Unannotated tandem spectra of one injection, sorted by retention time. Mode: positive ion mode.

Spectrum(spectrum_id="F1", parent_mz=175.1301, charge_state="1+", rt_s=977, peak_list=[(68.9191,3),(132.1681,4),(133.1241,10),(142.1601,3),(147.0961,100),(148.0980,9),(157.1081,14),(158.1411,3),(159.0850,3),(160.0461,7)])

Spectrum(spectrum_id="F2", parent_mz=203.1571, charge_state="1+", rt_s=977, peak_list=[(105.0960,14),(147.0720,7),(160.1311,17),(161.0871,95),(162.1541,14),(174.0001,6),(175.1031,100),(176.1071,13),(185.0721,17),(186.1541,5)])

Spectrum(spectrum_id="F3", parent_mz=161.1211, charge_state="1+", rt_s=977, peak_list=[(91.0211,6),(106.0710,3),(119.0521,11),(127.9871,9),(131.0631,10),(133.1431,100),(134.0371,6),(143.1231,11),(145.0680,12),(146.0971,19)])

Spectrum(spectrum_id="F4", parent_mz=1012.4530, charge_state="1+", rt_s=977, peak_list=[(842.4001,6),(866.4451,6),(881.3450,8),(884.3490,8),(899.4451,17),(923.5090,5),(984.4211,17),(985.5171,8),(994.4680,100),(995.4310,40)])

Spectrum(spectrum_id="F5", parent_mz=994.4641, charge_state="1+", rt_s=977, peak_list=[(476.1971,24),(547.3110,23),(807.3770,21),(881.4090,59),(882.3680,26),(923.3921,25),(966.4791,57),(967.4550,49),(976.3701,100),(977.3690,30)])

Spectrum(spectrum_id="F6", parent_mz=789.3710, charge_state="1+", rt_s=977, peak_list=[(318.2870,3),(403.1460,4),(431.2131,6),(488.2961,7),(556.3021,3),(573.2891,36),(574.3021,10),(583.3400,3),(601.2441,100),(602.3480,24)])

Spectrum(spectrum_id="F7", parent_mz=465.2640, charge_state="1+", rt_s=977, peak_list=[(355.1530,31),(369.2141,15),(381.2771,19),(383.1821,57),(395.1871,16),(409.2040,15),(429.3170,16),(437.2520,16),(447.2750,100),(448.2010,28)])

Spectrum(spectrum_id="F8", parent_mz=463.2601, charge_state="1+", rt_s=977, peak_list=[(317.2440,18),(351.0740,14),(417.1161,36),(418.2301,43),(419.1511,25),(427.1600,18),(435.1940,54),(436.1221,79),(445.2150,100),(446.1721,68)])

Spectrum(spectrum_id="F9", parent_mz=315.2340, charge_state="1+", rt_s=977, peak_list=[(161.1490,32),(173.0061,40),(189.1701,41),(199.1791,35),(213.1150,50),(215.1421,24),(241.1000,55),(269.9921,28),(297.1701,100),(298.2101,23)])

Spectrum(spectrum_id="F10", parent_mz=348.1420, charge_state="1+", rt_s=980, peak_list=[(247.0971,100),(248.0371,28),(261.1790,21),(287.0191,21),(288.0781,18),(302.1281,26),(304.1280,17),(321.0641,15),(329.0910,18),(330.1310,21)])

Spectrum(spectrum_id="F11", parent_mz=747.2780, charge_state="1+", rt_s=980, peak_list=[(634.1821,25),(650.3450,39),(651.2110,14),(702.3380,16),(710.2220,21),(719.3320,100),(720.2440,28),(728.3051,46),(729.3251,58),(730.2770,20)])

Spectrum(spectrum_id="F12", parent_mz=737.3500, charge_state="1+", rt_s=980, peak_list=[(437.2010,24),(467.1920,86),(482.1721,27),(550.2860,100),(551.1510,26),(663.3250,37),(664.3010,21),(719.2670,46),(720.2681,69),(721.3231,25)])

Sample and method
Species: Trichophyton erinacei
Instrument: Orbitrap Fusion
Medium: Sabouraud dextrose broth
Strain: IMI 101051
Material: culture broth extract
Extract: HP-20 resin, acetone eluate
Project: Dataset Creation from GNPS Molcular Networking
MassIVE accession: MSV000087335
